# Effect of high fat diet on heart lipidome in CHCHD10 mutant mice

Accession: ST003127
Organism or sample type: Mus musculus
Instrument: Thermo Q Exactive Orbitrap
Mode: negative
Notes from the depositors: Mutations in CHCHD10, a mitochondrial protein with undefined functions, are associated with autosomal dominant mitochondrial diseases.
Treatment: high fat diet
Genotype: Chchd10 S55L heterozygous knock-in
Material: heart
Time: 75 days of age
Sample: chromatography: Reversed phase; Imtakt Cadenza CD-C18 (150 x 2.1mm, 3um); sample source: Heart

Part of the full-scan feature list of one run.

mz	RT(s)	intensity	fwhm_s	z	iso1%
220.8861	872	5.5e4	12	-	-
1025.4631	872	5.4e4	8	1	94
299.9190	872	5.1e4	37	-	-
1024.4631	872	4.9e4	9	-	-
1262.7224	872	4.9e4	11	-	-
1271.7482	873	2.7e5	13	1	76
848.5456	873	2.2e5	13	1	54
1087.4969	873	1.6e5	13	1	47
828.4810	873	1.2e5	13	1	59
1288.7381	873	7.3e4	12	1	63
557.4576	873	6.7e4	29	1	43
762.5409	873	5.6e4	11	-	-
889.5220	873	5.2e4	13	1	55
1003.4955	874	9.6e4	13	-	-
1339.7359	874	6.3e4	12	1	77
982.4532	874	4.9e4	12	-	-
1197.7489	875	1.9e5	11	1	68
924.5769	875	1.7e5	13	1	66
842.5155	875	1.1e5	13	1	48
791.5181	875	8.6e4	12	1	50
1261.7203	875	5.0e4	13	-	-
892.5336	877	5.6e4	18	-	-
797.5352	879	1.6e5	15	-	-
446.3768	881	1.2e5	17	1	36
911.5583	881	5.8e4	22	-	-
804.4806	882	1.7e5	12	1	51
867.4800	882	7.8e4	11	1	51
872.4676	882	7.1e4	13	1	49
901.5071	885	3.8e5	13	1	42
836.5419	885	1.8e5	14	1	69
918.4980	885	1.3e5	13	1	52
891.4793	885	5.1e4	9	-	-
748.5144	886	1.7e5	13	1	51
969.4925	886	1.3e5	8	-	-
900.5767	887	3.1e5	15	1	57
693.4713	887	4.9e4	11	1	58
1055.5314	888	1.1e5	14	-	-
909.5540	890	3.1e5	25	1	53
1071.5124	890	9.3e4	14	-	-
1065.4926	890	7.0e4	7	-	-
1122.5108	890	5.6e4	14	1	86
790.5398	891	1.5e5	13	1	50
998.4893	891	1.1e5	14	1	63
921.5583	891	9.3e4	14	-	-
1037.4923	891	8.6e4	19	1	93
991.6395	891	6.7e4	8	-	-
1070.4976	891	5.9e4	14	-	-
935.5374	892	4.7e5	15	1	46
902.5323	892	2.6e5	10	1	55
934.5218	892	2.0e5	16	-	-
1048.5057	892	1.4e5	14	1	62
1002.5098	892	1.2e5	13	-	-
910.5140	892	9.1e4	14	1	52
212.6428	892	8.8e4	12	-	-
964.5403	892	8.0e4	15	1	67
1066.4808	892	7.4e4	14	1	70
1116.4936	892	7.3e4	15	-	-
894.5863	892	5.8e4	6	-	-
1041.4889	892	5.1e4	9	-	-
980.5192	893	2.7e5	13	1	63
830.4962	893	2.0e5	15	1	45
1054.5238	893	1.6e5	14	-	-
970.5199	893	1.1e5	15	1	51
976.5054	893	8.7e4	15	1	49
898.4843	893	8.6e4	16	1	46
1063.4916	893	5.6e4	17	1	102
1056.5367	893	5.3e4	8	-	-
893.4879	893	5.1e4	16	-	-
1003.5253	894	2.0e5	15	1	55
747.4974	894	7.7e4	10	-	-
695.4657	894	5.6e4	15	1	30
927.5221	895	5.9e5	13	1	56
908.5189	895	1.9e5	16	1	31
989.4930	895	7.0e4	12	-	-
995.5076	897	1.7e5	15	1	51
720.4907	897	5.4e4	16	-	-
1117.4964	897	4.8e4	14	-	-
944.5105	898	1.8e5	14	1	45
1057.4798	898	4.8e4	7	-	-
943.4952	899	6.6e4	13	-	-
1029.5401	899	5.7e4	13	-	-
1592.0693	900	1.3e5	12	1	88
719.4875	900	1.1e5	19	-	-
710.4775	900	7.6e4	13	-	-
866.5490	901	6.7e4	9	-	-
944.5637	902	1.9e5	14	1	58
844.4670	902	1.8e5	14	1	47
884.4856	902	1.6e5	13	-	-
849.5048	902	1.6e5	13	-	-
893.5672	902	9.9e4	20	1	61
895.5339	902	5.4e4	14	-	-
1012.5509	902	5.1e4	14	1	67
769.5033	904	5.3e5	12	1	44
526.4477	904	3.2e5	12	1	52
939.4730	904	1.6e5	13	1	53
990.4682	904	1.4e5	14	1	58
1574.0217	904	1.3e5	8	1	82
870.4701	904	1.3e5	14	-	-
984.4537	904	1.1e5	13	-	-
906.4669	904	1.1e5	12	-	-
892.5316	904	1.0e5	14	1	36
1007.4601	904	8.0e4	14	1	49
808.5486	904	6.6e4	12	-	-
1052.4416	904	5.6e4	12	1	64
931.4408	904	5.5e4	14	1	80
1596.0028	904	5.3e4	11	1	126
922.4838	905	4.5e5	14	1	51
543.4381	905	3.7e5	12	1	46
916.4662	905	1.8e5	14	1	52
516.4188	905	1.3e5	12	1	51
938.4576	905	8.6e4	13	-	-
973.4414	905	6.8e4	9	1	75
912.4534	905	6.5e4	13	1	69
764.5244	905	6.2e4	15	-	-
1058.4590	905	5.5e4	15	1	52
900.4899	905	5.5e4	16	-	-
871.4860	906	5.5e5	14	1	55
751.5448	906	5.6e4	11	-	-
956.4614	906	4.9e4	13	1	56
765.5773	907	2.4e5	12	1	52
868.5342	907	1.3e5	13	1	80
885.4884	907	7.5e4	12	-	-
934.4391	907	7.3e4	13	-	-
985.4571	907	6.4e4	14	1	35
907.4711	907	5.5e4	11	-	-
594.4351	907	5.0e4	11	1	53
790.5025	908	4.6e5	14	1	57
786.4495	908	5.5e4	12	1	56
933.4539	908	4.8e4	13	-	-
750.5410	909	1.3e5	12	-	-
780.4805	909	5.9e4	12	1	61
795.5186	912	1.8e5	14	1	50
863.5085	912	5.1e4	9	-	-
804.4810	913	1.0e5	9	1	54
1569.0727	913	7.6e4	12	1	55
952.5061	915	9.5e4	19	-	-
901.5086	915	8.4e4	22	-	-
1081.4806	915	4.8e4	10	1	58
979.5239	916	2.1e5	20	1	53
978.5087	916	1.3e5	19	-	-
1047.5103	916	9.1e4	10	-	-
947.5233	916	6.1e4	19	-	-
878.5311	918	3.6e5	15	-	-
900.5765	918	3.5e5	13	1	64
823.5504	918	2.9e5	10	-	-
1030.5239	918	1.8e5	20	-	-
1024.5055	918	1.5e5	17	1	66
1568.0679	918	1.0e5	14	-	-
650.9495	918	6.7e4	27	-	-
797.5323	918	6.6e4	10	-	-
948.5219	918	6.2e4	21	-	-
825.9284	918	5.8e4	13	-	-
806.4951	918	5.7e4	16	-	-
782.5339	918	5.6e4	8	-	-
911.5372	919	5.2e5	17	1	50
910.5209	919	3.3e5	14	-	-
206.6424	919	1.5e5	13	-	-
858.5652	919	1.3e5	13	1	42
940.5393	919	1.0e5	17	1	82
1092.4924	919	6.3e4	19	1	76
812.5226	919	6.1e4	9	-	-
784.5138	920	5.0e5	15	1	44
766.5377	920	4.2e5	13	1	51
956.5185	920	3.8e5	14	1	58
820.5108	920	2.0e5	15	-	-
971.4950	920	1.1e5	10	1	63
967.6397	920	1.0e5	15	1	46
870.5859	920	7.2e4	14	1	65
915.5461	920	4.8e4	19	-	-
879.5344	921	1.9e5	15	1	33
1013.4936	921	1.2e5	15	1	78
1017.4881	921	6.9e4	10	1	29
1598.0887	921	6.5e4	10	-	-
969.4942	921	5.4e4	19	-	-
828.4812	922	1.7e5	9	-	-
1031.5333	922	1.5e5	17	-	-
1039.4828	922	5.5e4	12	-	-
1033.5349	922	4.8e4	15	-	-
964.5402	923	3.3e5	16	-	-
760.4919	923	2.7e5	13	1	59
886.5150	923	1.5e5	15	1	53
974.4906	923	1.4e5	16	1	73
946.5230	923	1.2e5	16	-	-
1042.4814	923	9.2e4	16	1	42
206.8929	923	8.2e4	13	-	-
790.5406	923	8.2e4	14	1	77
959.5255	923	7.3e4	17	-	-
858.5227	923	6.3e4	9	-	-
207.1434	923	4.8e4	8	-	-
1046.4953	925	7.3e4	10	-	-
723.4966	925	5.2e4	8	-	-
1032.5326	926	8.0e4	15	-	-
954.5059	926	8.0e4	20	1	36
1041.4942	926	6.5e4	7	-	-
996.5145	926	5.5e4	6	-	-
812.5480	927	2.0e5	10	1	63
914.5439	927	1.0e5	16	-	-
965.5432	927	9.6e4	17	-	-
981.5269	927	8.9e4	12	-	-
1527.0635	928	2.2e5	9	1	96
